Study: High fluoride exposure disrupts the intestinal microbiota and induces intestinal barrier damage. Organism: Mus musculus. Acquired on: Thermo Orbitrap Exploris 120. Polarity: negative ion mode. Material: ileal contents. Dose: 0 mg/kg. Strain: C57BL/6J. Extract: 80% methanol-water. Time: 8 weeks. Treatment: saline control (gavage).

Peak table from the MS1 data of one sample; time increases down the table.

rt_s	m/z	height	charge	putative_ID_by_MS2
57	335.049	4.0e7	1	C10H7N8O6-
57	291.017	7.2e6	1	C10H11O8S-
57	243.062	5.2e6	1
57	251.077	3.8e6	1	C9H15O8-
57	89.024	3.3e8	1	C3H5O3-
57	206.049	6.5e6	-
57	151.026	5.1e6	1
57	290.088	3.9e6	1
58	333.093	3.7e6	1	C12H17N2O9-
58	128.035	4.5e7	1	C5H6NO3-
58	160.061	1.3e7	1
60	188.056	8.3e6	1	N-acetyl-dl-glutamic acid, C7H11NO5 [M-H]-
60	266.089	3.5e6	1
60	180.066	4.7e7	1
60	361.140	7.8e6	1	C18H21N2O6-
60	596.133	5.1e6	1
60	383.121	4.4e6	1	C18H20N2NaO6-
63	91.004	3.8e6	-
63	408.140	3.4e6	1
64	317.098	7.3e6	1
64	273.072	7.3e7	1
64	227.067	3.4e7	1	C9H11N2O5-
64	263.043	5.3e7	1	C9H12ClN2O5-
64	290.062	1.0e7	1
64	345.093	1.3e7	1
64	112.937	6.9e6	-
65	117.019	5.2e7	1	C4H5O4-
65	358.125	7.2e6	1
65	266.089	6.1e7	1	C10H12N5O4-
65	533.185	7.0e6	1	C20H25N10O8-
65	302.065	6.4e6	1
66	397.147	5.9e6	1
66	130.051	2.2e7	1
67	91.004	3.7e6	1
67	251.078	5.0e7	1	C10H11N4O4-
67	287.055	4.4e6	1
68	96.960	1.0e7	-
68	112.937	8.6e6	-
68	130.087	4.2e6	1	C6H12NO2-
68	276.017	8.0e6	1
68	361.106	3.7e6	1
69	235.072	4.3e6	1	C11H11N2O4-
69	237.091	3.3e6	1
69	267.073	2.1e7	1	C10H11N4O5-
69	303.050	5.8e6	1	C10H12ClN4O5-
69	182.046	5.3e6	1
73	219.077	3.9e6	1	C11H11N2O3-
78	112.937	4.0e6	-
78	89.024	9.4e6	-	C3H5O3-
83	89.024	8.2e6	-	C3H5O3-
92	245.114	8.0e6	1	C10H17N2O5-
94	89.024	7.2e6	-	C3H5O3-
96	89.024	7.4e6	-	C3H5O3-
97	192.894	3.3e6	-
97	277.059	1.5e7	1
98	287.088	6.5e7	1	C11H15N2O7-
98	241.082	2.5e7	1	C10H13N2O5-
99	222.040	7.7e6	1	C10H8NO5-
99	277.086	5.1e6	1	gamma-Glutamylmethionine, C10H18N2O5S [M-H]-
103	89.024	6.6e6	-	C3H5O3-
105	304.078	6.7e6	1
106	279.056	3.4e6	1
107	429.074	9.6e6	-
108	164.071	6.6e6	1	C9H11NO2 [M-H]-
108	289.944	3.3e6	1
108	310.001	5.1e6	1
110	89.024	6.5e6	-
111	89.024	6.3e6	-
118	309.109	4.3e6	1	Glutamyltyrosine, C14H18N2O6 [M-H]-
119	89.024	5.9e6	-	C3H5O3-
121	89.024	5.7e6	-	C3H5O3-
128	187.108	3.6e6	1
130	89.024	5.4e6	-	C3H5O3-
132	218.103	8.3e6	1	C9H17NO5 [M-H]-
133	187.861	3.4e6	-
139	89.024	5.2e6	-	C3H5O3-
142	190.928	3.3e6	-
150	187.108	3.6e6	1
155	89.024	4.9e6	-	C3H5O3-
158	206.046	5.4e6	-
164	89.024	4.9e6	-	C3H5O3-
170	89.024	4.6e6	-	C3H5O3-
185	89.024	4.9e6	-	C3H5O3-
185	259.129	2.7e7	1	C11H19N2O5-
185	221.093	5.1e6	1	C11H13N2O3-
186	203.082	7.3e7	1
186	407.171	4.6e7	1	C22H23N4O4-
187	323.134	4.0e6	1	C13H23O9-
187	230.996	3.7e6	1	C8H7O6S-
188	181.050	1.9e7	1
188	198.032	1.3e7	1	C9H9ClNO2-
189	368.098	4.3e6	1	C16H18NO9-
190	259.129	8.2e7	1	C11H19N2O5-
190	519.266	7.7e6	1	C22H39N4O10-
192	443.191	8.6e6	1	C21H31O10-
194	190.054	3.1e7	1
197	563.161	4.0e6	1	C23H31O16-
197	293.114	3.4e7	1
198	323.134	3.5e6	1	C13H23O9-
201	307.085	4.8e6	1	C12H19O7S-
202	206.045	1.1e8	1
202	413.098	6.0e6	1
202	242.022	5.9e6	1	C10H9ClNO4-
202	269.041	4.4e6	1	C10H9N2O7-
202	89.024	4.5e6	-	C3H5O3-
205	252.087	4.6e6	1	C12H14NO5-
206	273.007	2.0e7	1	C10H9O7S-
206	129.056	4.6e6	1
206	332.125	4.7e6	1
207	245.012	4.2e6	1	C9H9O6S-
207	305.069	1.7e7	1	C12H17O7S-
207	563.140	7.1e6	1	Isoschaftoside, C26H28O14 [M-H]-
210	212.002	9.1e6	1	C8H6NO4S-
210	285.170	6.1e6	1
210	440.254	3.6e6	1	C25H34N3O4-
212	495.118	1.8e8	1
212	348.086	2.4e7	1
212	991.243	8.4e6	1
212	89.024	4.7e6	-	C3H5O3-
212	461.108	4.9e6	1
212	438.239	4.0e6	1
212	250.072	3.8e6	1
215	436.223	7.2e6	1
215	287.186	1.2e7	1	C15H27O5-
215	129.055	5.5e6	1
216	438.097	1.1e7	1
216	291.065	6.4e6	1	C10H15N2O6S-
216	243.123	1.4e7	1
218	190.051	1.3e7	1
219	656.296	2.9e7	2
219	679.299	4.8e6	2
220	671.302	4.1e6	2
220	648.299	3.3e6	2
220	131.071	5.9e6	1
221	121.029	4.1e6	1
222	241.108	9.3e6	1	C12H17O5-
222	361.222	4.6e6	1	C18H33O7-
224	575.270	1.6e7	2
224	477.103	9.8e6	1
224	202.108	8.1e6	1	C9H16NO4-
224	187.007	7.1e6	-	C7H7O4S-
225	560.265	4.8e6	2
226	677.301	1.6e7	2
227	217.108	6.1e6	1	C10H17O5-
228	500.267	1.9e8	1
229	560.265	4.0e6	2
229	530.278	1.8e7	-
229	395.080	3.8e6	1
230	236.092	7.8e6	1
231	393.064	1.1e7	1	C18H17O8S-
231	596.275	9.2e6	2
231	91.004	5.8e6	-
231	531.282	5.0e6	-
231	253.050	4.5e6	1
232	333.007	1.5e8	1	C15H9O7S-
233	535.374	4.3e6	1
233	363.017	3.2e7	1	C16H11O8S-
233	204.066	4.4e6	1
234	528.263	3.6e6	1
234	580.432	1.7e7	1
234	563.380	1.5e7	1
234	349.001	4.3e6	-	C15H9O8S-
235	498.252	1.2e7	1
235	343.212	4.0e6	1	C18H31O6-
236	533.359	5.3e6	1	C30H49N2O6-
236	243.123	3.8e6	1	C12H19O5-
237	329.102	1.0e7	1	C18H17O6-
238	561.365	7.5e6	1	C30H49N4O6-
238	204.066	1.2e7	1	C11H10NO3-
238	187.097	8.0e6	1	C9H15O4-
239	91.004	5.5e6	-
241	294.601	3.3e6	-
242	514.283	1.7e8	1
242	484.273	6.0e6	1
242	369.191	3.3e6	1
242	321.043	7.0e7	1	C15H13O6S-
242	483.236	7.0e6	1
242	547.294	3.5e6	1
243	643.337	3.8e6	1
244	530.278	6.0e6	1
244	535.374	1.0e7	1
244	337.038	1.0e7	1	C15H13O7S-
245	512.268	6.8e7	1
246	351.053	7.5e6	1
246	535.338	5.4e6	1	C29H47N2O7-
246	269.045	5.0e6	-
246	349.001	1.5e8	1
246	609.386	3.7e6	1
246	563.380	1.8e7	1	C30H51N4O6-
246	467.264	2.6e7	1	C25H39O8-
247	546.354	3.7e6	1
248	498.289	5.0e6	1	C26H44NO6S-
248	91.003	5.7e6	-
249	569.332	5.8e6	1
249	295.609	4.3e6	-
249	89.024	4.3e6	-	C3H5O3-
249	537.390	4.7e6	1
249	393.064	4.5e6	1	C18H17O8S-
249	533.322	3.4e6	1	C29H45N2O7-
249	253.050	7.9e7	1
249	494.311	5.7e6	1	C27H44NO7-
250	561.390	5.8e6	1
250	423.274	1.9e7	1	C24H39O6-
250	91.004	5.2e6	-
250	459.251	3.5e6	1	C24H40ClO6-
251	469.280	6.4e7	1
251	847.556	3.3e6	1
251	377.069	8.0e7	1	C18H17O7S-
251	473.257	6.0e6	1
251	544.258	4.0e6	1	C26H42NO9S-
253	569.332	1.1e7	1
253	492.296	6.2e6	1
253	353.033	8.0e6	1
254	91.004	5.0e6	-
255	483.205	1.2e7	1
255	116.928	3.3e6	-
256	296.616	3.9e7	2
256	197.808	4.0e6	-
256	195.811	3.3e6	-
256	91.004	5.0e6	-
256	89.024	4.1e6	-	C3H5O3-
256	491.264	3.8e6	1	C27H39O8-
257	514.283	1.5e8	1
257	485.221	1.0e7	-
257	498.289	7.0e6	1
257	409.189	5.6e6	1	C18H33O8S-
257	487.306	1.3e7	1
257	533.311	3.6e6	1
257	464.301	2.1e7	1
257	91.003	4.8e6	-
258	407.174	3.6e6	1	C18H31O8S-
258	453.285	4.0e7	1
258	407.279	2.0e7	1
258	496.273	7.2e6	1
259	91.004	5.2e6	1
259	521.323	6.4e6	1
259	535.338	9.1e6	1	C29H47N2O7-
260	462.285	1.6e7	1	C26H40NO6-
260	451.269	5.5e6	1	C25H39O7-
262	345.227	4.8e6	1	C18H33O6-
262	403.269	3.7e6	1	C21H39O7-
263	365.232	6.2e6	1
263	485.221	4.0e7	1
263	327.217	3.7e6	1
263	478.316	3.6e6	1
264	553.337	4.8e6	1	C30H49O9-
264	542.315	3.7e6	1	C28H48NO7S-
264	494.311	1.2e7	1
264	467.264	6.3e6	1	C25H39O8-
264	421.259	3.7e6	1	C24H37O6-
265	909.502	4.3e6	1
266	469.280	8.3e7	1
266	911.518	2.2e7	1
266	570.340	1.2e7	1
266	487.236	5.3e8	1
266	453.285	6.8e7	1
266	407.279	3.9e7	1
266	831.561	6.8e6	1
266	490.234	5.9e6	1
266	975.480	5.1e6	1
266	895.523	4.1e7	1
266	331.248	1.3e7	1	C18H35O5-
266	815.566	5.1e6	1
266	693.326	4.4e6	1
266	819.492	3.9e6	1
266	269.045	7.9e7	1
266	757.289	7.7e6	1
267	391.178	8.3e6	1	C18H31O7S-
267	587.162	4.6e6	-
267	677.331	4.2e6	1
268	569.332	2.5e7	-
268	568.327	7.2e6	-
268	529.283	6.1e6	1
269	893.507	7.5e6	1
269	545.278	6.6e6	1	C27H45O9S-
269	449.254	3.8e6	1	C25H37O7-
269	405.264	1.5e7	1
269	451.269	1.3e7	1	C25H39O7-
269	817.476	7.0e6	1
269	134.894	4.6e6	-
269	403.248	3.4e6	1	C24H35O5-
270	329.233	4.0e7	1
270	531.299	8.3e6	1
271	423.274	1.2e7	1	C24H39O6-
271	469.226	6.9e6	1
271	952.545	4.2e6	1
272	464.301	4.0e7	1
272	564.226	3.4e6	1
272	872.588	5.8e6	1
272	453.284	5.6e8	1
272	407.279	4.9e7	1
272	895.523	3.6e7	1
273	815.565	2.4e8	1
273	816.068	1.6e7	1
273	100.933	1.3e7	-
273	90.731	5.4e6	-
273	851.543	5.1e6	1	C48H80ClO10-
273	811.535	1.8e7	1
274	449.254	1.3e7	1	C25H37O7-
274	403.248	1.3e7	1	C24H35O5-
274	813.549	9.0e6	-
274	451.269	1.5e7	1	C25H39O7-
274	405.264	3.6e6	1	C24H37O5-
275	487.305	1.3e7	1
275	287.222	6.1e6	1
275	895.592	6.8e6	1
275	814.554	4.3e6	-
275	90.619	1.4e7	-
275	100.933	1.3e7	-
275	90.731	7.9e6	-
276	816.068	4.4e7	1
276	815.565	3.8e8	1
276	90.619	1.6e7	-
276	507.205	9.5e6	1
276	443.256	8.3e6	-
276	453.326	4.5e6	-
276	525.215	9.8e6	1
277	375.184	2.6e7	1
277	987.515	2.1e7	1
277	941.510	8.3e6	1
278	570.343	2.3e7	1
278	491.264	4.1e6	1	C27H39O8-
279	471.241	7.7e6	1
279	976.614	4.0e6	1
279	451.269	2.7e8	1	C25H39O7-
279	405.263	2.1e8	1	C24H37O5-
279	441.240	1.3e7	1
279	505.189	1.0e7	1
279	893.507	4.1e6	1
280	811.534	2.1e8	1
280	90.171	8.8e6	-
280	90.283	4.6e6	-
280	90.619	4.2e6	-
280	849.526	4.1e6	1
280	813.549	4.1e8	1
280	100.933	2.0e7	-
280	90.395	1.6e7	-
280	144.923	1.3e7	-
280	90.507	9.3e6	-
280	815.060	7.3e6	-
281	815.563	2.5e8	1
281	90.619	8.3e6	-
281	90.731	4.5e6	-
281	407.280	3.9e7	1
281	816.067	3.0e7	1
281	525.215	1.1e7	1
281	453.284	4.8e8	1
281	851.539	3.4e6	1	C48H80ClO10-
282	507.205	1.0e7	1
282	498.289	4.2e6	1
282	100.933	1.7e7	-
282	443.256	6.2e6	1
282	91.004	4.6e6	-
282	532.302	3.7e6	1
283	957.505	1.0e7	1
283	911.499	5.7e6	1
283	403.248	4.7e6	1	C24H35O5-
283	531.299	1.2e7	-
283	100.933	1.2e7	-
283	795.452	1.2e7	1	C42H67O14-
283	449.254	6.2e6	1	C25H37O7-
283	520.364	5.9e6	1
283	970.708	4.9e6	1
283	593.359	3.8e6	1	C35H49N2O6-
284	554.348	1.8e7	1
284	296.616	5.3e6	2
285	471.311	8.5e6	1
285	517.316	4.1e6	1	C30H45O7-
285	91.004	4.8e6	-
285	329.233	3.4e6	1
285	451.269	1.1e8	1	C25H39O7-
285	811.535	9.0e6	1	C48H75O10-
286	221.081	9.8e6	1
286	313.238	7.2e6	1	C18H33O4-
286	591.343	3.8e6	1	C35H47N2O6-
287	91.004	4.7e6	-
287	765.442	6.0e6	1
287	556.330	5.7e6	1
287	520.364	8.5e6	1
287	463.306	4.2e6	1	C27H43O6-
287	509.311	3.4e6	1	C28H45O8-
288	525.252	3.6e6	-
288	554.348	3.1e7	1
288	654.273	3.8e6	1
288	473.326	3.3e6	1
289	100.933	1.3e7	-
289	518.348	1.2e7	1	C30H48NO6-
289	487.306	5.1e6	1	C29H43O6-
290	515.301	5.2e6	1
291	797.556	3.3e6	1
291	437.290	3.0e7	1	C25H41O6-
291	552.332	1.8e7	1
292	134.894	5.4e6	-
293	523.200	8.0e6	1
293	91.003	4.3e6	-
293	472.245	4.1e6	1
293	471.310	4.6e6	1
293	879.597	3.7e6	1
294	90.730	1.5e7	-
294	407.279	2.4e8	1
